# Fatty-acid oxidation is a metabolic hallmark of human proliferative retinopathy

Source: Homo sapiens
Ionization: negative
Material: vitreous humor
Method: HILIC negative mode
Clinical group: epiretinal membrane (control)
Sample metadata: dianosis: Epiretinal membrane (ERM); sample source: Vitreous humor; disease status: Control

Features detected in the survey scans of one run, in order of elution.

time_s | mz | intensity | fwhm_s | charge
237 | 174.931 | 2.1e5 | 4 | -
237 | 420.941 | 2.0e5 | 2 | -
237 | 450.952 | 1.9e5 | 2 | -
238 | 228.986 | 4.8e5 | 5 | -
238 | 102.957 | 3.5e5 | 4 | -
238 | 340.935 | 3.5e5 | 3 | -
238 | 393.090 | 2.9e5 | 1 | -
238 | 341.000 | 2.8e5 | 2 | -
238 | 258.931 | 2.8e5 | 2 | -
238 | 398.959 | 2.0e5 | 2 | -
238 | 256.934 | 3.9e5 | 3 | -
238 | 167.002 | 3.8e5 | 1 | -
238 | 232.890 | 2.1e5 | 1 | -
238 | 314.893 | 2.1e5 | 2 | -
238 | 346.901 | 2.1e5 | 2 | -
238 | 316.890 | 1.9e5 | 2 | -
238 | 370.946 | 1.9e5 | 2 | -
238 | 119.035 | 1.2e6 | 8 | -
238 | 368.948 | 2.9e5 | 3 | -
238 | 133.051 | 2.7e5 | 1 | -
238 | 176.928 | 1.7e5 | 3 | -
239 | 128.035 | 1.3e6 | 1 | -
239 | 286.945 | 3.8e5 | 4 | -
239 | 144.067 | 2.8e5 | 2 | -
239 | 376.911 | 2.1e5 | 2 | -
239 | 89.033 | 2.0e5 | 4 | -
239 | 260.994 | 1.9e5 | 3 | -
239 | 290.848 | 1.8e5 | 1 | -
239 | 252.884 | 1.7e5 | 3 | -
239 | 288.986 | 3.2e5 | 1 | -
239 | 316.956 | 2.9e5 | 3 | -
239 | 324.853 | 2.8e5 | 1 | -
239 | 117.976 | 2.7e5 | 3 | -
239 | 292.846 | 2.1e5 | 2 | -
239 | 318.953 | 2.1e5 | 1 | -
239 | 226.924 | 1.8e5 | 2 | -
239 | 380.815 | 1.6e5 | 2 | -
239 | 255.822 | 5.4e5 | 2 | -
239 | 292.989 | 4.4e5 | 1 | -
239 | 206.939 | 4.0e5 | 4 | -
239 | 256.077 | 3.8e5 | 2 | -
239 | 322.856 | 3.8e5 | 2 | -
239 | 290.991 | 3.7e5 | 1 | -
239 | 177.023 | 3.5e5 | 1 | -
239 | 163.025 | 3.4e5 | 2 | -
239 | 135.895 | 3.2e5 | 2 | -
239 | 320.859 | 2.9e5 | 2 | -
239 | 210.088 | 2.8e5 | 1 | -
239 | 142.051 | 2.0e5 | 1 | -
239 | 374.914 | 1.9e5 | 2 | -
239 | 193.816 | 1.7e5 | 2 | -
239 | 197.808 | 1.5e6 | 3 | -
239 | 195.811 | 1.3e6 | 3 | -
239 | 254.080 | 9.4e5 | 2 | -
239 | 151.007 | 9.1e5 | 2 | -
239 | 136.892 | 8.7e5 | 2 | -
239 | 204.942 | 8.0e5 | 3 | -
239 | 257.819 | 5.6e5 | 2 | -
239 | 258.997 | 4.7e5 | 5 | -
239 | 264.897 | 4.0e5 | 3 | -
239 | 262.900 | 3.9e5 | 3 | -
239 | 163.061 | 3.3e5 | 2 | -
239 | 274.052 | 2.9e5 | 2 | -
239 | 288.942 | 2.4e5 | 2 | -
239 | 88.040 | 2.2e5 | 3 | -
239 | 345.089 | 2.2e5 | 3 | -
239 | 529.294 | 2.0e5 | 1 | -
240 | 199.805 | 7.3e5 | 4 | -
240 | 145.014 | 6.1e5 | 3 | -
240 | 116.035 | 5.2e5 | 6 | -
240 | 502.633 | 3.2e5 | 4 | -
240 | 344.904 | 2.1e5 | 3 | -
240 | 224.990 | 1.9e5 | 2 | -
240 | 205.018 | 1.4e6 | 3 | -
240 | 468.327 | 1.3e6 | 2 | 1
240 | 190.072 | 2.6e5 | 2 | -
240 | 167.837 | 2.2e5 | 1 | -
240 | 178.051 | 5.4e5 | 3 | -
240 | 444.674 | 4.3e5 | 3 | -
240 | 117.056 | 4.1e5 | 3 | -
240 | 500.636 | 2.7e5 | 2 | -
240 | 132.868 | 2.1e5 | 2 | -
240 | 201.802 | 2.0e5 | 3 | -
240 | 388.713 | 1.8e5 | 3 | -
240 | 87.009 | 1.7e6 | 6 | -
240 | 326.760 | 9.0e5 | 4 | -
240 | 328.757 | 8.7e5 | 4 | -
240 | 71.014 | 6.5e5 | 6 | -
240 | 324.763 | 6.2e5 | 3 | -
240 | 138.876 | 5.9e5 | 3 | -
240 | 330.754 | 4.0e5 | 2 | -
240 | 136.878 | 3.9e5 | 4 | -
240 | 442.677 | 3.7e5 | 5 | -
240 | 251.035 | 3.1e5 | 3 | -
240 | 504.630 | 3.0e5 | 3 | -
240 | 560.592 | 2.6e5 | 1 | -
240 | 224.947 | 2.6e5 | 4 | -
240 | 125.001 | 2.6e5 | 3 | -
240 | 156.878 | 2.4e5 | 12 | -
240 | 274.792 | 2.0e5 | 2 | -
240 | 277.052 | 1.9e5 | 1 | -
241 | 272.795 | 9.1e5 | 6 | -
241 | 384.719 | 5.0e5 | 3 | -
241 | 386.716 | 4.1e5 | 4 | -
241 | 562.590 | 2.5e5 | 3 | -
241 | 212.024 | 1.9e5 | 4 | -
241 | 208.845 | 1.6e6 | 14 | -
241 | 174.017 | 2.8e5 | 5 | -
241 | 154.881 | 1.7e6 | 14 | -
241 | 235.028 | 1.7e6 | 3 | -
241 | 212.840 | 1.2e6 | 14 | -
241 | 70.946 | 4.5e5 | 2 | -
241 | 666.981 | 3.3e5 | 2 | -
241 | 446.672 | 3.2e5 | 3 | -
241 | 85.362 | 2.4e5 | 3 | -
241 | 382.722 | 2.0e5 | 4 | -
241 | 445.226 | 1.9e5 | 3 | -
242 | 270.976 | 5.6e5 | 6 | -
242 | 145.034 | 4.2e5 | 3 | -
242 | 337.096 | 2.6e5 | 1 | -
242 | 263.846 | 2.4e5 | 3 | -
242 | 309.082 | 2.1e5 | 3 | -
242 | 195.033 | 7.6e5 | 4 | -
242 | 147.030 | 7.0e5 | 4 | -
242 | 415.074 | 4.8e5 | 3 | -
242 | 99.009 | 2.9e5 | 2 | -
242 | 214.836 | 2.6e5 | 12 | -
242 | 201.989 | 2.2e5 | 1 | -
242 | 340.923 | 1.8e5 | 3 | -
242 | 262.060 | 2.8e5 | 1 | -
242 | 75.068 | 2.0e5 | 1 | -
242 | 83.014 | 7.1e5 | 3 | -
242 | 111.009 | 5.3e5 | 3 | -
242 | 224.012 | 2.9e5 | 3 | -
242 | 100.040 | 2.7e5 | 3 | -
242 | 322.957 | 2.7e5 | 2 | -
242 | 385.125 | 2.5e5 | 4 | -
242 | 161.046 | 2.2e5 | 4 | -
242 | 429.090 | 2.1e5 | 2 | -
242 | 203.068 | 1.9e5 | 5 | -
242 | 83.657 | 1.7e5 | 3 | -
243 | 376.967 | 1.1e6 | 4 | 1
243 | 143.035 | 1.1e6 | 4 | 1
243 | 300.994 | 8.1e5 | 3 | -
243 | 240.984 | 5.4e5 | 6 | -
243 | 306.943 | 5.2e5 | 3 | -
243 | 400.934 | 1.9e5 | 2 | -
243 | 358.957 | 1.9e5 | 2 | -
243 | 130.981 | 1.9e5 | 3 | -
243 | 421.030 | 1.8e5 | 2 | -
243 | 113.022 | 1.6e5 | 1 | -
243 | 286.935 | 9.0e5 | 4 | -
243 | 305.945 | 8.0e5 | 3 | 1
243 | 187.073 | 7.6e5 | 4 | -
243 | 149.991 | 3.4e5 | 2 | -
243 | 85.029 | 2.6e5 | 3 | -
243 | 236.572 | 2.2e5 | 2 | -
243 | 206.935 | 2.2e5 | 2 | -
243 | 318.962 | 6.4e5 | 4 | -
243 | 227.968 | 6.3e5 | 3 | -
243 | 228.965 | 5.1e5 | 4 | -
243 | 418.226 | 1.6e5 | 3 | -
243 | 115.021 | 1.6e5 | 4 | -
243 | 229.030 | 1.6e5 | 5 | -
244 | 341.001 | 1.1e6 | 3 | 1
244 | 310.902 | 9.4e5 | 5 | 1
244 | 292.892 | 8.7e5 | 6 | -
244 | 87.210 | 2.7e5 | 3 | -
244 | 90.896 | 2.5e5 | 3 | -
244 | 378.929 | 2.5e5 | 3 | -
244 | 99.227 | 2.4e5 | 2 | -
244 | 163.007 | 1.9e5 | 3 | -
244 | 467.945 | 1.8e5 | 2 | -
244 | 149.995 | 1.8e5 | 2 | -
244 | 97.094 | 1.7e5 | 2 | -
244 | 366.910 | 3.1e5 | 4 | -
244 | 293.891 | 2.0e5 | 3 | -
244 | 325.042 | 1.8e5 | 1 | -
244 | 424.880 | 1.7e5 | 2 | -
244 | 99.926 | 1.6e5 | 7 | -
244 | 256.893 | 1.6e5 | 2 | -
244 | 360.940 | 1.5e5 | 4 | -
244 | 370.869 | 2.7e5 | 4 | -
244 | 251.938 | 1.9e5 | 6 | -
245 | 72.943 | 9.6e5 | 3 | -
245 | 144.970 | 5.7e5 | 7 | -
245 | 123.949 | 4.5e5 | 6 | -
245 | 144.870 | 2.5e5 | 4 | -
245 | 248.979 | 2.3e5 | 7 | -
245 | 132.996 | 2.2e5 | 6 | -
245 | 73.029 | 2.2e5 | 13 | -
245 | 361.939 | 1.8e5 | 6 | -
245 | 195.976 | 9.9e5 | 6 | -
245 | 89.970 | 8.3e5 | 6 | -
245 | 198.935 | 5.7e5 | 7 | -
245 | 128.905 | 4.1e5 | 7 | -
245 | 203.890 | 3.8e5 | 9 | -
245 | 308.935 | 2.4e5 | 4 | -
245 | 90.993 | 2.4e5 | 6 | -
245 | 330.962 | 1.7e5 | 2 | -
